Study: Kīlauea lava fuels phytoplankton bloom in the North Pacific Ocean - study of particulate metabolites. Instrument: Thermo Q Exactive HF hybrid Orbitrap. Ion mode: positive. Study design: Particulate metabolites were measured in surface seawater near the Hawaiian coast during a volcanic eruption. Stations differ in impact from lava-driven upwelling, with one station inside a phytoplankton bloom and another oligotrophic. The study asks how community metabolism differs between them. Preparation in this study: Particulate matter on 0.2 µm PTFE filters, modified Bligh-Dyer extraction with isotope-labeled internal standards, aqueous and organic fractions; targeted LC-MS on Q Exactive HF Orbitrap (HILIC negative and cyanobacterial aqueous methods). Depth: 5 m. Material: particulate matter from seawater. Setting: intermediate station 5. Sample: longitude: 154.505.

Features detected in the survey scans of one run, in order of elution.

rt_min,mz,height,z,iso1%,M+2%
15.69,144.971,4.8e4,-,-,-
15.69,196.865,4.8e4,-,-,-
15.70,105.045,1.0e5,-,-,-
15.70,216.095,4.9e4,-,-,-
15.71,142.939,3.7e4,-,-,-
15.72,198.862,4.9e4,-,-,-
15.75,105.045,1.2e5,-,-,-
15.75,338.050,5.0e4,-,-,-
15.75,216.095,4.9e4,-,-,-
15.75,722.016,4.3e4,-,-,-
15.75,568.567,4.0e4,1,34,-
15.75,716.025,8.3e4,-,-,-
15.83,105.045,1.1e5,-,-,-
15.85,105.045,9.9e4,-,-,-
15.85,144.970,5.6e4,-,-,-
15.87,144.993,5.1e4,-,-,-
15.88,164.920,8.5e4,-,-,-
15.88,216.095,4.4e4,-,-,-
15.91,216.096,4.6e4,-,-,-
15.95,144.994,5.1e4,-,-,-
15.96,144.971,5.1e4,-,-,-
15.98,719.058,3.3e4,-,-,-
16.00,340.047,3.8e4,-,-,-
16.05,105.045,1.0e5,-,-,-
16.07,144.994,3.8e4,-,-,-
16.12,105.045,1.0e5,-,-,-
16.14,724.975,4.0e4,-,-,-
16.14,713.067,1.4e5,-,-,-
16.14,711.070,1.3e5,-,-,-
16.17,720.019,7.2e4,-,-,-
16.18,105.045,1.0e5,-,-,-
16.18,718.022,8.6e4,-,-,-
16.18,345.003,4.4e4,-,-,-
16.20,216.095,4.1e4,-,-,-
16.21,717.061,6.8e4,-,-,-
16.21,297.936,6.0e4,-,-,-
16.24,709.073,6.4e4,-,-,-
16.24,144.971,4.9e4,-,-,-
16.24,714.028,4.1e4,-,-,-
16.25,144.995,4.1e4,-,-,-
16.27,152.057,4.6e4,-,-,-
16.28,343.006,5.1e4,-,-,-
16.31,200.962,4.6e4,-,-,-
16.33,105.045,9.0e4,-,-,-
16.37,105.045,1.0e5,-,-,-
16.49,715.064,1.3e5,-,-,-
16.59,144.968,3.4e4,-,-,-
16.66,216.096,4.5e4,-,-,-
16.72,144.970,5.2e4,-,-,-
16.73,354.932,5.2e4,-,-,-
16.76,144.890,3.6e4,-,-,-
16.78,144.968,3.4e4,-,-,-
16.80,216.096,3.9e4,-,-,-
16.80,94.547,7.6e4,-,-,-
16.87,110.522,6.4e4,-,-,-
16.94,144.971,4.6e4,-,-,-
16.96,94.547,6.5e4,-,-,-
16.99,144.995,3.5e4,-,-,-
16.99,224.988,3.7e4,-,-,-
17.01,144.971,4.5e4,-,-,-
17.01,94.546,6.7e4,-,-,-
17.14,94.546,5.4e4,-,-,-
17.17,94.546,6.4e4,-,-,-
17.17,179.064,4.7e4,-,-,-
17.18,104.107,1.3e5,-,-,-
17.18,174.128,4.7e4,-,-,-
17.18,144.969,4.0e4,-,-,-
17.19,158.154,8.9e4,-,-,-
17.19,140.143,4.8e4,-,-,-
17.20,144.996,3.4e4,-,-,-
17.23,110.522,5.0e4,-,-,-
17.27,216.096,3.6e4,-,-,-
17.34,94.547,3.8e4,-,-,-
17.39,250.988,6.4e4,-,-,-
17.44,144.970,3.6e4,-,-,-
17.55,169.089,3.6e4,-,-,-
17.62,144.968,4.3e4,-,-,-
17.74,144.996,3.4e4,-,-,-
17.75,144.971,5.8e4,-,-,-
17.80,144.968,3.4e4,-,-,-
17.84,144.970,5.2e4,-,-,-
17.86,144.993,5.8e4,-,-,-
17.86,96.922,4.6e4,-,-,-
17.87,398.713,4.0e4,1,23,-
17.88,425.287,1.2e5,-,-,-
17.88,225.196,6.7e4,-,-,-
17.88,158.998,3.3e4,-,-,-
17.88,144.971,6.4e4,-,-,-
17.88,365.136,5.3e4,-,-,-
17.88,138.906,4.4e4,-,-,-
17.90,231.928,7.5e4,-,-,-
17.90,298.787,5.1e4,-,-,-
17.90,103.956,3.4e5,-,-,-
17.90,221.900,2.2e5,-,-,-
17.90,162.907,5.8e4,-,-,-
17.90,203.934,4.7e4,-,-,-
17.90,173.078,3.5e4,-,-,-
17.91,218.157,5.1e4,-,-,-
17.91,309.131,4.2e4,-,-,-
17.91,136.022,1.3e5,-,-,-
17.92,170.096,2.0e5,-,-,-
17.92,190.902,6.3e4,-,-,-
17.92,296.790,5.1e4,-,-,-
17.92,396.716,3.6e4,-,-,-
17.93,200.146,5.1e5,1,11,-
17.93,180.873,1.1e5,-,-,-
17.93,110.522,3.5e4,-,-,-
17.93,182.870,3.4e4,-,-,-
17.93,105.954,1.6e5,-,-,-
17.93,223.897,6.8e4,-,-,-
17.94,147.977,7.4e4,-,-,-
17.94,107.967,4.6e4,-,-,-
17.95,103.956,3.6e5,-,-,-
17.95,94.546,4.6e4,-,-,-
17.95,262.926,5.6e4,-,-,-
17.97,107.048,1.2e5,-,-,-
17.97,180.089,1.9e5,-,-,-
17.97,155.154,1.4e5,-,-,-
17.98,106.065,1.3e5,-,-,-
17.98,145.061,1.2e5,-,-,-
17.98,96.045,1.2e5,-,-,-
17.98,196.181,1.2e5,-,-,-
17.99,165.090,1.2e5,-,-,-
